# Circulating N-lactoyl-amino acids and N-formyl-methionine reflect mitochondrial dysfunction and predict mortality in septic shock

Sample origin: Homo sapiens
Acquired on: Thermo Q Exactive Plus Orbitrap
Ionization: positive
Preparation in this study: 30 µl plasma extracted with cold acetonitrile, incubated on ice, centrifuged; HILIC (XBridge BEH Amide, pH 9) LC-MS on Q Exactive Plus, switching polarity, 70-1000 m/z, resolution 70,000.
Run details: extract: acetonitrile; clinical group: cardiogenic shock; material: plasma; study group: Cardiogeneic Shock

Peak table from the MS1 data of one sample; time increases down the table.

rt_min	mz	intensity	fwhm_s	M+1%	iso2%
4.68	220.021	2.9e5	13	-	-
4.68	529.129	1.0e5	8	-	-
4.68	234.026	6.8e4	8	-	-
4.70	190.107	6.8e5	7	-	-
4.70	118.073	3.1e5	6	-	-
4.70	118.102	2.5e5	12	-	-
4.70	117.390	7.6e4	10	-	-
4.72	178.086	1.1e6	6	14	-
4.72	202.155	2.2e5	7	-	-
4.72	104.096	1.9e5	7	-	-
4.72	104.119	1.8e5	20	-	-
4.72	166.084	1.1e5	6	-	-
4.72	490.990	7.4e4	8	-	-
4.74	134.117	8.6e5	4	15	-
4.74	98.096	4.6e5	6	-	-
4.74	104.070	2.7e5	5	-	-
4.74	177.135	2.7e5	13	-	-
4.74	708.135	1.2e5	7	-	-
4.74	643.380	1.0e5	5	-	-
4.74	636.087	9.2e4	6	-	-
4.76	226.045	6.9e5	7	-	-
4.76	433.031	5.5e5	8	13	-
4.76	175.108	4.7e5	7	-	-
4.76	307.026	3.8e5	8	-	-
4.76	258.108	3.4e5	5	-	-
4.76	152.071	2.7e5	9	-	-
4.76	251.196	2.3e5	6	-	-
4.76	182.071	2.2e5	5	-	-
4.76	126.066	2.1e5	6	-	-
4.76	242.003	1.9e5	7	-	-
4.76	323.000	1.2e5	4	-	-
4.76	306.030	1.2e5	6	-	-
4.76	638.052	1.2e5	7	-	-
4.76	201.160	1.0e5	6	-	-
4.76	162.112	1.0e5	10	-	-
4.76	495.075	9.3e4	8	-	-
4.76	815.816	9.1e4	6	-	-
4.76	181.998	8.7e4	5	-	-
4.76	116.107	8.5e4	11	-	-
4.76	616.070	8.2e4	6	-	-
4.76	646.077	6.3e4	5	-	-
4.76	185.005	6.2e4	8	-	-
4.76	175.144	5.8e4	7	-	-
4.76	172.083	5.7e4	7	-	-
4.76	94.065	5.2e4	17	-	-
4.78	204.063	1.1e6	6	-	-
4.78	91.054	1.1e6	6	7	-
4.78	95.049	6.3e5	7	-	-
4.78	228.010	6.2e5	8	7	-
4.78	427.023	4.6e5	7	9	-
4.78	182.073	4.4e5	6	-	-
4.78	182.090	4.1e5	5	-	-
4.78	118.065	3.3e5	5	-	-
4.78	799.110	3.1e5	6	27	-
4.78	184.085	2.9e5	6	-	-
4.78	349.073	2.6e5	7	-	-
4.78	286.128	2.2e5	6	-	-
4.78	121.065	2.2e5	6	-	-
4.78	958.936	2.1e5	6	27	-
4.78	243.984	1.8e5	8	-	-
4.78	220.037	1.4e5	6	-	-
4.78	107.049	1.4e5	6	-	-
4.78	449.005	1.4e5	8	-	-
4.78	843.073	1.3e5	6	-	-
4.78	103.054	1.1e5	5	-	-
4.78	179.005	9.6e4	6	-	-
4.78	137.060	9.2e4	6	-	-
4.78	182.095	9.0e4	4	-	-
4.78	331.227	7.9e4	6	-	-
4.78	245.083	7.8e4	11	-	-
4.78	206.028	7.7e4	5	-	-
4.78	289.071	6.5e4	12	-	-
4.78	263.056	6.4e4	6	-	-
4.78	348.068	6.0e4	8	-	-
4.78	429.058	5.7e4	7	-	-
4.78	206.067	5.6e4	8	-	-
4.78	424.048	5.4e4	6	-	-
4.78	178.036	5.4e4	9	-	-
4.78	375.130	5.2e4	6	-	-
4.78	457.161	4.7e4	7	-	-
4.78	100.039	4.5e4	15	-	-
4.78	329.005	4.5e4	9	-	-
4.80	241.079	7.6e5	6	8	-
4.80	407.075	5.7e5	7	-	-
4.80	390.105	4.9e5	7	-	-
4.80	408.073	4.4e5	7	18	-
4.80	246.095	4.1e5	6	-	-
4.80	490.174	2.2e5	5	-	-
4.80	406.079	1.7e5	8	-	-
4.80	613.095	1.5e5	7	-	-
4.80	221.076	1.2e5	6	-	-
4.80	565.261	1.1e5	5	-	-
4.80	182.092	1.1e5	7	-	-
4.80	512.156	1.1e5	6	-	-
4.80	257.053	9.5e4	7	-	-
4.80	134.060	7.9e4	9	-	-
4.80	318.191	7.8e4	7	-	-
4.80	281.030	7.6e4	9	-	-
4.80	560.307	6.5e4	5	-	-
4.80	818.114	5.0e4	6	-	-
4.82	90.091	2.6e5	8	-	-
4.82	245.948	2.5e5	6	-	-
4.82	219.098	1.8e5	6	-	-
4.82	413.083	1.3e5	6	-	-
4.82	435.252	9.2e4	6	-	-
4.82	189.123	9.2e4	6	-	-
4.82	269.161	7.1e4	7	-	-
4.82	979.906	6.9e4	14	-	-
4.82	194.102	6.0e4	21	-	-
4.84	196.023	6.5e5	15	-	-
4.84	136.043	3.5e5	7	-	-
4.84	129.066	3.1e5	40	-	-
4.84	118.042	2.0e5	20	-	-
4.84	116.093	2.0e5	7	-	-
4.84	383.116	1.6e5	7	-	-
4.84	223.966	1.5e5	5	-	-
4.84	345.129	1.5e5	6	-	-
4.84	144.009	1.5e5	8	-	-
4.84	169.058	1.2e5	11	-	-
4.84	386.155	8.1e4	5	-	-
4.84	187.108	7.8e4	12	-	-
4.84	360.112	6.7e4	12	-	-
4.84	509.177	6.3e4	5	-	-
4.84	181.046	5.9e4	9	-	-
4.84	111.055	5.6e4	17	-	-
4.86	244.079	6.8e5	14	-	-
4.86	119.083	6.6e5	6	9	-
4.86	350.084	5.2e5	6	17	-
4.86	74.024	4.5e5	6	-	-
4.86	188.103	3.9e5	8	-	-
4.86	445.182	3.9e5	5	20	-
4.86	162.050	3.3e5	8	-	-
4.86	201.984	3.0e5	7	-	-
4.86	366.059	2.8e5	5	-	-
4.86	316.982	2.3e5	8	-	-
4.86	350.049	2.3e5	13	-	-
4.86	894.940	1.7e5	8	-	-
4.86	170.079	1.6e5	7	-	-
4.86	319.063	1.4e5	5	-	-
4.86	159.113	1.2e5	15	-	-
4.86	110.060	1.0e5	7	-	-
4.86	760.584	9.3e4	7	-	-
4.86	337.109	8.9e4	6	-	-
4.86	96.081	8.6e4	6	-	-
4.86	110.071	8.1e4	17	-	-
4.86	211.144	7.2e4	5	-	-
4.86	307.096	6.3e4	7	-	-
4.86	170.092	5.3e4	13	-	-
4.86	113.060	5.1e4	8	-	-
4.86	392.287	4.5e4	12	-	-
4.86	408.179	4.1e4	6	-	-
4.88	315.105	4.7e5	6	-	-
4.88	155.082	2.5e5	7	-	-
4.88	441.997	2.1e5	7	-	-
4.88	234.027	1.9e5	7	-	-
4.88	73.078	1.7e5	7	-	-
4.88	222.079	1.2e5	6	-	-
4.88	98.035	1.2e5	11	-	-
4.88	98.071	8.4e4	64	-	-
4.88	275.054	5.7e4	5	-	-
4.88	145.061	5.5e4	12	-	-
4.88	758.568	4.4e4	8	-	-
4.90	243.101	9.9e5	6	9	-
4.90	523.048	6.0e5	5	-	-
4.90	212.103	4.1e5	6	-	-
4.90	108.011	3.1e5	6	-	-
4.90	773.077	2.9e5	5	-	-
4.90	228.098	2.8e5	5	-	-
4.90	545.030	2.6e5	6	-	-
4.90	493.130	2.3e5	5	-	-
4.90	795.059	1.9e5	5	-	-
4.90	258.170	1.4e5	5	-	-
4.90	115.061	1.2e5	9	-	-
4.90	670.044	1.2e5	5	-	-
4.90	525.044	1.1e5	5	-	-
4.90	328.067	9.8e4	7	-	-
4.90	692.026	9.2e4	5	-	-
4.90	301.118	8.3e4	5	-	-
4.90	236.022	8.2e4	7	-	-
4.90	260.053	7.7e4	7	-	-
4.90	315.127	6.0e4	5	-	-
4.90	310.150	5.8e4	7	-	-
4.90	140.071	5.3e4	6	-	-
4.92	398.033	8.0e5	6	7	11
4.92	479.116	6.5e5	5	20	-
4.92	420.015	5.0e5	7	-	-
4.92	251.037	4.3e5	5	-	-
4.92	160.097	3.9e5	6	-	-
4.92	273.018	3.3e5	7	-	-
4.92	131.081	2.9e5	5	-	-
4.92	145.134	2.4e5	7	-	-
4.92	130.050	2.2e5	6	-	-
4.92	167.049	2.2e5	6	-	-
4.92	158.081	2.2e5	6	-	-
4.92	475.064	2.0e5	8	-	-
4.92	99.067	1.8e5	6	-	-
4.92	127.021	1.7e5	6	-	-
4.92	120.102	1.7e5	8	-	-
4.92	567.012	1.6e5	5	-	-
4.92	295.000	1.6e5	11	-	-
